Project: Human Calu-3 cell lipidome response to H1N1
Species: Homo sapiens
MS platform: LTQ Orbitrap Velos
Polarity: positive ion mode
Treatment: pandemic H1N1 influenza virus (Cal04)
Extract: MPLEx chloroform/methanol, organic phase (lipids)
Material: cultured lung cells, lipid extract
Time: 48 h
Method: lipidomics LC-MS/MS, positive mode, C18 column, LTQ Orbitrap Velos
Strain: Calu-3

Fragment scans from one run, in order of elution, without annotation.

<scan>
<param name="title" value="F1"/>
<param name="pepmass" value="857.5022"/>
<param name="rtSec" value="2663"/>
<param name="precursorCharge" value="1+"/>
<masses>184.071 265.037 282.934 503.046 575.525 597.564 615.585 621.492 770.590 772.628 838.843 839.741</masses>
<heights>31 59 999 31 416 542 105 26 74 74 24 23</heights>
</scan>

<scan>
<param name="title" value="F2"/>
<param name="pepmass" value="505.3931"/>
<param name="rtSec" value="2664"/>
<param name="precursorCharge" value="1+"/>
<masses>250.142 304.867 337.306 381.410 391.143 407.488 420.356 421.008 428.338 429.180 443.267 445.289 447.363 459.269 475.469 487.392 488.338 497.060</masses>
<heights>120 80 87 84 166 96 97 156 104 118 139 134 299 147 98 999 903 305</heights>
</scan>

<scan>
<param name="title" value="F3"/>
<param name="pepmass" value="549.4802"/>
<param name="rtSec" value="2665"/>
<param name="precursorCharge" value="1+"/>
<masses>93.068 95.084 97.100 99.079 109.100 111.115 121.099 123.115 125.094 135.115 137.130 139.109 149.130 211.202 219.207 237.217 239.233 549.479</masses>
<heights>52 410 155 42 262 79 234 183 42 204 105 52 93 54 89 74 73 999</heights>
</scan>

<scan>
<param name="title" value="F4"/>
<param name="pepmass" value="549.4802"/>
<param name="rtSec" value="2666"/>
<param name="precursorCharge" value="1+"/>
<masses>135.137 137.054 211.212 219.219 237.261 265.266 313.278 321.288 372.383 377.344 475.560 489.305 491.142 507.480 531.536 532.390 540.637 541.479</masses>
<heights>284 302 353 380 945 580 947 313 226 203 264 276 331 219 999 618 843 213</heights>
</scan>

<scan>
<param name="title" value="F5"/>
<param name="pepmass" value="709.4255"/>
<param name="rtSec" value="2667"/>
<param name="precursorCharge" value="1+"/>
<masses>184.077 310.370 482.374 483.347 563.681 585.661 611.564 633.650 635.324 646.574 649.297 650.640 665.010 666.247 667.457 690.493 691.453 692.501</masses>
<heights>348 212 913 999 303 216 263 212 232 288 384 417 237 368 208 262 348 785</heights>
</scan>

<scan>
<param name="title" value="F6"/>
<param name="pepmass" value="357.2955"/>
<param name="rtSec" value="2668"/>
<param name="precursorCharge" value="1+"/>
<masses>115.037 133.047 209.910 227.921 237.917 266.113 267.964 276.809 279.952 287.003 289.079 296.290 298.842 316.853 316.945 317.854 326.849 357.300</masses>
<heights>517 29 30 156 62 20 332 28 37 116 23 22 54 999 24 30 206 96</heights>
</scan>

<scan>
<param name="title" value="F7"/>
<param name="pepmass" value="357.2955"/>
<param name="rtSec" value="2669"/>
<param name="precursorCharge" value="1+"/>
<masses>71.049 113.131 114.989 133.056 227.112 245.157 269.025 271.264 273.011 283.258 296.942 299.137 339.197 340.126 348.763 349.431</masses>
<heights>31 97 260 218 236 999 52 21 34 45 35 36 173 65 23 27</heights>
</scan>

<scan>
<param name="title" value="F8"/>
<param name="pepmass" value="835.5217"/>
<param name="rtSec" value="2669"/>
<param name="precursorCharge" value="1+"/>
<masses>99.956 135.136 164.061 184.070 207.995 262.191 281.786 464.214 501.237 521.187 652.595 747.482 748.484 754.585 827.282</masses>
<heights>31 32 35 359 100 37 36 51 29 38 103 94 999 38 43</heights>
</scan>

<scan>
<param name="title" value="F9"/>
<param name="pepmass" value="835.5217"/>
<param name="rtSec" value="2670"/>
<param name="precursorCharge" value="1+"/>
<masses>184.043 479.142 481.422 497.410 499.084 650.537 721.387 723.507 748.484 749.372 750.527 761.552 772.279 775.528 776.659 777.351 817.407 835.516</masses>
<heights>33 74 29 33 43 141 45 37 999 57 81 53 59 39 182 50 197 409</heights>
</scan>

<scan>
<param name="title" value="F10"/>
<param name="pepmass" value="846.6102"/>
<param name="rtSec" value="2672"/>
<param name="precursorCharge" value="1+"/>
<masses>442.253 456.310 458.460 459.407 460.386 507.359 508.248 509.345 510.367 564.245 629.614 660.705 661.756 759.565 787.546 788.484 804.475 828.613</masses>
<heights>98 82 186 199 141 525 265 107 203 131 110 93 999 209 230 118 128 526</heights>
</scan>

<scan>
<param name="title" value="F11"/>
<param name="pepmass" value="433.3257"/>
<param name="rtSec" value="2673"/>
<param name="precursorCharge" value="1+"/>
<masses>98.983 149.021 208.950 210.947 320.918</masses>
<heights>999 234 131 237 20</heights>
</scan>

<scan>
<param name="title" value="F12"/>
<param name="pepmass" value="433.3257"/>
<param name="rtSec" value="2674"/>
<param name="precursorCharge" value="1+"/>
<masses>127.114 141.148 149.038 208.981 210.983 275.124 289.120 293.321 307.183 318.932 320.930 321.952 322.930 323.980 415.489 416.312</masses>
<heights>202 210 68 68 82 487 541 32 67 142 999 48 724 22 51 28</heights>
</scan>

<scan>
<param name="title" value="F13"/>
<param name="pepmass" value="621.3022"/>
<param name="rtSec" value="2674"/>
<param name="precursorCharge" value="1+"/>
<masses>147.115 159.078 213.160 215.140 223.048 227.197 243.171 244.994 271.202 279.110 335.172 377.086 415.173 433.148 453.116 509.177 565.239 621.298</masses>
<heights>39 36 34 89 105 31 31 24 204 154 132 40 34 301 119 230 32 999</heights>
</scan>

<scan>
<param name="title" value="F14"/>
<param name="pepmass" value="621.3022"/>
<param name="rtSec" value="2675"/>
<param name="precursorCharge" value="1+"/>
<masses>215.105 241.212 271.154 279.136 335.194 351.200 377.199 415.203 433.137 453.178 509.188 565.280 603.389 604.310</masses>
<heights>26 76 122 56 168 24 24 47 140 51 411 999 22 25</heights>
</scan>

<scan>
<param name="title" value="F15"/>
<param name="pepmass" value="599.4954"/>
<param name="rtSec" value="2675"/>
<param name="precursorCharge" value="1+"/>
<masses>91.053 93.069 95.084 105.068 107.084 109.100 117.068 119.084 121.099 123.115 131.084 133.099 147.115 203.176 269.223 313.269 367.280 599.494</masses>
<heights>180 130 343 152 91 228 88 241 118 118 106 178 89 203 84 999 94 359</heights>
</scan>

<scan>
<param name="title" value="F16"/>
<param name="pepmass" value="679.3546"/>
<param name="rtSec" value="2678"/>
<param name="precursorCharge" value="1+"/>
<masses>184.135 235.179 251.154 281.146 307.267 336.348 423.441 505.286 530.777 594.433 606.191 619.672 621.486 634.580 636.902 661.357 662.483 670.590</masses>
<heights>77 74 99 75 59 64 62 95 79 58 57 125 480 80 69 438 999 93</heights>
</scan>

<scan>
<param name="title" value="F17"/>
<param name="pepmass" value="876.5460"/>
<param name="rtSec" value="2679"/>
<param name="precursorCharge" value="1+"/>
<masses>286.834 521.637 534.365 630.690 640.606 688.366 691.401 714.552 768.767 789.536 791.484 816.351 817.691 818.711 840.547 858.596 859.518 863.471</masses>
<heights>84 93 96 219 90 91 207 84 122 260 332 288 420 682 105 999 274 177</heights>
</scan>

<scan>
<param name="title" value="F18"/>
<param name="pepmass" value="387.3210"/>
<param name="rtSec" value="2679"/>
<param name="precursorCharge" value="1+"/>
<masses>93.069 95.084 97.100 103.053 105.069 109.100 111.115 121.063 123.115 125.131 137.131 151.146 165.161 249.254 267.264 369.386 387.321</masses>
<heights>20 999 408 44 502 705 226 196 386 34 146 51 22 47 58 28 24</heights>
</scan>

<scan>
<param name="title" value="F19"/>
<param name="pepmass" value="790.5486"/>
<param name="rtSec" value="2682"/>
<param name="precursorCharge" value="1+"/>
<masses>184.057 415.024 424.384 447.443 461.332 572.539 591.446 605.651 606.603 650.603 696.511 700.707 717.599 731.451 732.691 747.563 760.616 772.523</masses>
<heights>242 69 79 69 69 101 413 999 145 85 70 89 311 771 145 135 82 492</heights>
</scan>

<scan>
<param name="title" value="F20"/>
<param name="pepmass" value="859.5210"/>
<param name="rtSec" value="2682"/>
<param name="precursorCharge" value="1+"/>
<masses>121.099 169.936 184.071 185.074 262.249 263.249 269.223 283.015 284.019 285.019 313.269 343.261 521.157 568.965 577.503 599.498 615.299 662.262</masses>
<heights>29 26 999 95 36 30 38 478 172 121 66 47 26 26 105 40 25 26</heights>
</scan>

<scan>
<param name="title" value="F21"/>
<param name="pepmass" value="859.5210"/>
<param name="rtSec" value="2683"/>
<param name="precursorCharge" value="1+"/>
<masses>184.067 283.020 283.926 285.118 497.150 503.150 516.568 517.501 521.298 535.576 575.691 577.576 598.551 599.502 674.805 683.429 772.735 841.587</masses>
<heights>152 740 329 126 90 129 145 111 204 141 84 139 181 999 190 104 194 89</heights>
</scan>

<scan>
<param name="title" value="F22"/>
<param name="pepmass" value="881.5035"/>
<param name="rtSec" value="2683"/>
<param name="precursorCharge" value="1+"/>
<masses>203.050 265.005 283.015 313.269 415.216 599.494 621.477 639.486</masses>
<heights>24 41 999 96 21 119 161 23</heights>
</scan>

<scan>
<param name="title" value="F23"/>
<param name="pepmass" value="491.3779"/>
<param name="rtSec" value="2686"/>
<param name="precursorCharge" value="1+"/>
<masses>270.299 309.341 341.182 349.331 355.434 403.191 409.216 429.385 431.356 433.253 445.686 446.391 453.500 455.464 473.375 474.337 475.186 482.923</masses>
<heights>82 95 93 81 97 79 75 75 202 90 93 87 73 270 999 235 99 300</heights>
</scan>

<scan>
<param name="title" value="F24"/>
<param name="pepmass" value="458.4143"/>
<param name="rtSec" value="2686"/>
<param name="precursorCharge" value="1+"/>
<masses>98.095 116.105 156.136 174.146 192.157 325.306 440.404 458.414</masses>
<heights>80 53 253 999 21 481 29 186</heights>
</scan>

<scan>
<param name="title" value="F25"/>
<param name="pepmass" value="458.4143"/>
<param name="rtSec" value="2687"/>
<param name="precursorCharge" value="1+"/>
<masses>156.087 174.122 325.332 326.370 440.435 441.424</masses>
<heights>44 540 999 40 133 69</heights>
</scan>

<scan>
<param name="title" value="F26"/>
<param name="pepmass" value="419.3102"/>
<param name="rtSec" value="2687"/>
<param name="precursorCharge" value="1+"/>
<masses>109.099 117.068 126.164 128.169 149.021 152.014 191.142 215.101 243.275 253.101</masses>
<heights>26 53 24 23 999 24 27 25 32 24</heights>
</scan>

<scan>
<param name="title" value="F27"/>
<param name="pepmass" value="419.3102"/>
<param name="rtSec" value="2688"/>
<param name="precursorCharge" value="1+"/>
<masses>127.066 148.939 247.231 261.148 265.266 275.053 293.197 303.180 359.239 401.302 402.297</masses>
<heights>402 207 34 35 48 999 252 96 20 189 62</heights>
</scan>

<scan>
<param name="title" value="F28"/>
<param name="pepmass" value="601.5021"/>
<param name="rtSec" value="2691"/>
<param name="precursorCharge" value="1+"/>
<masses>91.053 93.069 95.084 96.088 97.100 105.069 109.100 119.084 120.088 121.099 123.115 133.099 134.103 204.180 313.269 314.272 315.276 601.505</masses>
<heights>303 214 736 179 181 262 491 379 163 219 158 240 145 183 561 999 544 527</heights>
</scan>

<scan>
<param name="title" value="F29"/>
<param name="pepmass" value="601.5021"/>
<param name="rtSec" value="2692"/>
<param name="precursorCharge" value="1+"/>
<masses>156.940 204.233 213.071 270.276 271.256 313.333 314.260 315.215 344.389 345.380 413.054 439.224 503.687 541.361 543.383 565.403 583.376 584.667</masses>
<heights>22 29 24 49 32 563 999 559 29 38 22 26 26 61 30 31 91 43</heights>
</scan>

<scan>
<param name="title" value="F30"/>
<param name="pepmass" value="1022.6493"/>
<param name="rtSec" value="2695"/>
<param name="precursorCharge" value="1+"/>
<masses>287.058 428.894 518.581 536.517 681.064 842.701 860.704 861.633 877.723 903.670 904.874 937.523 949.574 959.456 962.598 1004.736 1005.577 1006.589</masses>
<heights>123 74 121 163 56 111 70 55 71 999 70 219 224 184 63 930 388 48</heights>
</scan>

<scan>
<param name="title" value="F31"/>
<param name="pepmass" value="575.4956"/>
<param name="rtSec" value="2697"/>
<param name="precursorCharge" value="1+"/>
<masses>93.069 95.084 97.100 107.084 109.100 111.116 121.100 123.115 133.099 135.115 137.131 149.130 151.146 163.146 239.233 263.233 265.249 575.495</masses>
<heights>100 575 161 108 373 75 251 256 70 208 146 108 55 60 81 132 78 999</heights>
</scan>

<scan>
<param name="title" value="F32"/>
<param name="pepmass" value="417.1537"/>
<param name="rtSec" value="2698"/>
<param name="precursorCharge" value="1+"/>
<masses>91.053 133.100 147.018 147.115 159.078 161.130 165.029 189.161 210.989 215.140 223.049 228.999 271.202 279.111 305.030 353.183 361.092 417.153</masses>
<heights>8 10 10 111 12 12 15 21 7 38 44 173 9 42 41 8 84 999</heights>
</scan>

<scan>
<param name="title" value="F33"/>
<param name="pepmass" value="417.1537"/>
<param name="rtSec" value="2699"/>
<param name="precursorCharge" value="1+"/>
<masses>147.065 159.111 165.109 187.129 211.063 215.109 223.113 229.002 271.236 279.167 305.020 335.184 335.788 353.337 361.099 399.382 400.345</masses>
<heights>27 37 24 23 28 148 103 115 48 441 184 717 23 29 999 95 23</heights>
</scan>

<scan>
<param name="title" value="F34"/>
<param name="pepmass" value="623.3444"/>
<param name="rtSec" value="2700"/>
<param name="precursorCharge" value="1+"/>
<masses>225.019 226.071 227.153 229.034 230.133 239.122 240.067 241.103 337.290 338.112 339.241 415.225 416.179 417.118 511.256 566.285 567.299 605.332</masses>
<heights>146 113 93 91 93 186 140 81 134 145 166 443 999 892 84 100 567 108</heights>
</scan>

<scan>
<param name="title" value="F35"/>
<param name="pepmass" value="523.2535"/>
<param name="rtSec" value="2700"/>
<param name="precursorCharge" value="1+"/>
<masses>107.048 108.043 117.068 121.063 131.047 131.084 133.063 144.055 145.063 147.078 159.018 159.078 215.080</masses>
<heights>396 21 38 26 38 143 43 25 46 27 199 999 114</heights>
</scan>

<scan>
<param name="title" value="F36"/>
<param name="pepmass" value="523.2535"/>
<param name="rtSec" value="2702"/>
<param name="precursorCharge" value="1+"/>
<masses>131.020 141.034 144.045 145.118 159.010 215.024 253.108 463.236 465.219 467.150 504.574 505.352 506.332</masses>
<heights>83 45 21 28 999 513 394 33 23 32 41 133 22</heights>
</scan>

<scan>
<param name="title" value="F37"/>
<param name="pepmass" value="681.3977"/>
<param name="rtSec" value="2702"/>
<masses>126.103 184.071 215.862 243.843 283.255 286.999 375.103 385.907 471.655 481.069 529.768 539.124 569.154 585.174 623.344</masses>
<heights>29 367 22 25 33 94 44 27 31 192 27 555 51 999 212</heights>
</scan>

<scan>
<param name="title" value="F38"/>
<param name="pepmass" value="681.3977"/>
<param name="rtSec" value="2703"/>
<masses>323.262 529.438 536.819 538.224 539.187 561.396 567.865 585.246 605.404 619.387 621.586 623.405 625.336 627.142 636.851 645.340 663.447 664.620</masses>
<heights>46 36 50 78 999 49 43 870 36 47 66 556 55 86 78 62 267 39</heights>
</scan>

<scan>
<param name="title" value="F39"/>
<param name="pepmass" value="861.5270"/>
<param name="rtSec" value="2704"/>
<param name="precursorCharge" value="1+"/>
<masses>184.056 523.319 599.694 600.448 601.646 659.489 675.672 676.895 720.375 732.987 774.509 798.507 799.326 801.641 803.579 840.097 843.500 844.670</masses>
<heights>224 265 430 421 957 214 435 508 253 261 634 252 625 419 249 219 999 228</heights>
</scan>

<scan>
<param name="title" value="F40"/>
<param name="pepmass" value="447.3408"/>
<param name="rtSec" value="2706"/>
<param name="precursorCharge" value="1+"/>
<masses>83.027 85.075 141.093 148.955 166.970 289.078 307.166 429.362</masses>
<heights>44 130 575 60 79 549 999 28</heights>
</scan>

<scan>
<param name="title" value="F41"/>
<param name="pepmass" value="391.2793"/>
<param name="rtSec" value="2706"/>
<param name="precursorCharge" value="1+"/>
<masses>113.143 148.939 166.982 260.222 261.144 279.032 373.302 374.202</masses>
<heights>205 978 120 41 260 999 83 32</heights>
</scan>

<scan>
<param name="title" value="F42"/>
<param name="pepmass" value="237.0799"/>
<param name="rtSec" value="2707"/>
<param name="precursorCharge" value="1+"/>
<masses>116.967 134.977 152.987 195.033 237.080</masses>
<heights>799 105 28 999 63</heights>
</scan>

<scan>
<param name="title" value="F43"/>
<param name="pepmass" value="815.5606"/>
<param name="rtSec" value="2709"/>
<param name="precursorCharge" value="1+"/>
<masses>184.089 185.021 353.297 504.383 545.220 563.351 628.627 630.680 673.188 728.634 755.543 756.541 772.742 780.715 792.956 797.477 798.472 799.541</masses>
<heights>130 154 128 136 164 217 447 160 165 230 203 151 365 146 348 999 305 138</heights>
</scan>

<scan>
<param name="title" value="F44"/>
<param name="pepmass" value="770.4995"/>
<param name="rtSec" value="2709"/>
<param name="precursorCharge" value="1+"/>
<masses>184.071 219.171 334.171 552.335 770.499</masses>
<heights>147 10 137 321 999</heights>
</scan>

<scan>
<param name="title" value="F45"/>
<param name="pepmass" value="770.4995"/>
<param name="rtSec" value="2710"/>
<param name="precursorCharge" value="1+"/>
<masses>184.031 334.189 552.356 711.559</masses>
<heights>23 157 999 35</heights>
</scan>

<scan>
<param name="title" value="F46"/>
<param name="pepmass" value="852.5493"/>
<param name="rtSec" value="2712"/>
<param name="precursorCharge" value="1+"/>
<masses>463.201 476.749 568.165 634.518 637.600 667.862 669.477 694.745 754.742 765.617 767.749 777.671 789.408 792.549 793.623 808.599 834.542 835.723</masses>
<heights>144 114 146 502 182 180 107 97 291 267 196 125 172 595 999 105 133 121</heights>
</scan>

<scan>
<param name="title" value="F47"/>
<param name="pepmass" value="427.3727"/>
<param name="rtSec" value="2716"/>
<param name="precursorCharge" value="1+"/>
<masses>95.084 101.058 109.100 111.043 121.099 123.115 129.053 135.042 147.064 163.109 303.952 315.191 324.323 371.253</masses>
<heights>37 768 37 999 31 28 380 60 42 49 24 214 26 391</heights>
</scan>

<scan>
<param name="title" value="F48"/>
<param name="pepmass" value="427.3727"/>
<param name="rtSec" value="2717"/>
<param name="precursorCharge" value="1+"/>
<masses>111.067 129.048 141.072 269.182 287.287 371.214 409.370 410.280</masses>
<heights>27 136 22 999 235 129 840 37</heights>
</scan>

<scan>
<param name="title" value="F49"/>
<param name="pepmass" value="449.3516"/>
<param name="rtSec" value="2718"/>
<masses>86.059 141.149 142.129 143.093 148.980 289.175 290.140 291.208 307.156 308.276 309.171 337.246 391.418 393.116 431.346 432.131 440.909 449.355</masses>
<heights>22 218 110 37 22 61 159 173 39 279 303 32 30 82 196 36 68 999</heights>
</scan>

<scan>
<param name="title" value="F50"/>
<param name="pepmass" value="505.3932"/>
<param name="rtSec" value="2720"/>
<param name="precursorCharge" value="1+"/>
<masses>283.176 284.189 335.334 365.025 403.301 411.398 417.126 429.433 445.371 446.268 459.495 469.686 470.423 476.459 487.344 488.402 489.311 497.066</masses>
<heights>117 182 123 192 129 106 157 114 264 120 101 239 233 138 999 886 130 684</heights>
</scan>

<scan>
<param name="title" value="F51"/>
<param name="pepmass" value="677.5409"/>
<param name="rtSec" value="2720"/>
<masses>184.071 185.074 186.075</masses>
<heights>999 290 128</heights>
</scan>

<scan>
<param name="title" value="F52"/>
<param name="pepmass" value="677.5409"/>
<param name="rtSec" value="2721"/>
<masses>183.979 184.948 185.970 617.411 659.596 660.662</masses>
<heights>999 312 148 31 241 21</heights>
</scan>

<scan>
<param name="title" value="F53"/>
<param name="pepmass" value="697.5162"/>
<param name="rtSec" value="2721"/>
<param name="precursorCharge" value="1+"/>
<masses>146.980 474.459 492.471 514.451 638.443 697.516</masses>
<heights>170 34 25 999 358 23</heights>
</scan>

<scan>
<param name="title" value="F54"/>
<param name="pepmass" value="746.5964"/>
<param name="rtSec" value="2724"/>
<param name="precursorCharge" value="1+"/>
<masses>183.954 364.220 383.309 547.376 605.570 686.181 687.290 688.361 728.615 729.628</masses>
<heights>999 34 39 60 92 42 44 35 147 80</heights>
</scan>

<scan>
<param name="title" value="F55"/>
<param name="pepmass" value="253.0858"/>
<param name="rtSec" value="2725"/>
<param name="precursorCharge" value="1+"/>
<masses>95.084 108.925 109.099 116.966 121.100 126.936 132.961 139.111 150.953 150.971 168.982 193.000 195.033 196.167 229.920 235.144 235.199 239.914</masses>
<heights>109 999 99 654 63 105 293 53 180 55 848 98 429 74 267 57 58 67</heights>
</scan>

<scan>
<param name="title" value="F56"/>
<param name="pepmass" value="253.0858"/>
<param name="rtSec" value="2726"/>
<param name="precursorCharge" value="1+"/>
<masses>111.151 143.124 153.080 168.931 174.947 177.099 192.997 194.977 197.148 207.225 209.121 209.958 210.981 212.062 217.151 221.249 235.136 236.139</masses>
<heights>22 35 20 85 211 79 438 999 59 105 26 22 929 30 201 21 803 89</heights>
</scan>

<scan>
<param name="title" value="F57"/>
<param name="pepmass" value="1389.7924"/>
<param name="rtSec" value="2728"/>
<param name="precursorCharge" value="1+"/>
<masses>566.180 639.712 715.827 797.141 822.836 853.702 1106.749 1199.731 1227.825 1276.172 1304.422 1328.759 1330.000 1341.304 1357.078 1362.459 1370.760 1374.341</masses>
<heights>502 206 217 265 256 251 504 321 504 346 367 684 868 232 299 247 999 201</heights>
</scan>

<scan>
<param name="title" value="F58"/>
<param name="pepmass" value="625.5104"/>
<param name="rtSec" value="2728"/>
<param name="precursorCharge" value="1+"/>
<masses>91.053 93.069 95.084 97.100 105.068 107.084 109.100 117.068 119.084 121.100 123.115 131.084 133.099 135.115 149.130 203.176 339.284 625.511</masses>
<heights>502 399 853 300 400 309 549 235 558 445 261 266 380 345 201 258 999 488</heights>
</scan>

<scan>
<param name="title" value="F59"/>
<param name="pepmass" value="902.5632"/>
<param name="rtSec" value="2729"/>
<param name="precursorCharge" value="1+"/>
<masses>184.071 268.974 286.986 304.996 337.252 400.941 485.196 492.709 647.242 687.531 817.491</masses>
<heights>96 38 999 83 25 21 48 26 42 21 81</heights>
</scan>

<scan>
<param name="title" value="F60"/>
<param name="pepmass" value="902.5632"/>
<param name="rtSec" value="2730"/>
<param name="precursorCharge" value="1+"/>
<masses>286.940 304.887 437.172 599.441 639.612 647.390 717.720 756.688 788.634 815.711 817.579 843.018 843.919 847.486 860.459 870.499 884.750 885.605</masses>
<heights>999 35 55 50 97 84 36 42 40 33 280 72 41 45 29 49 70 179</heights>
</scan>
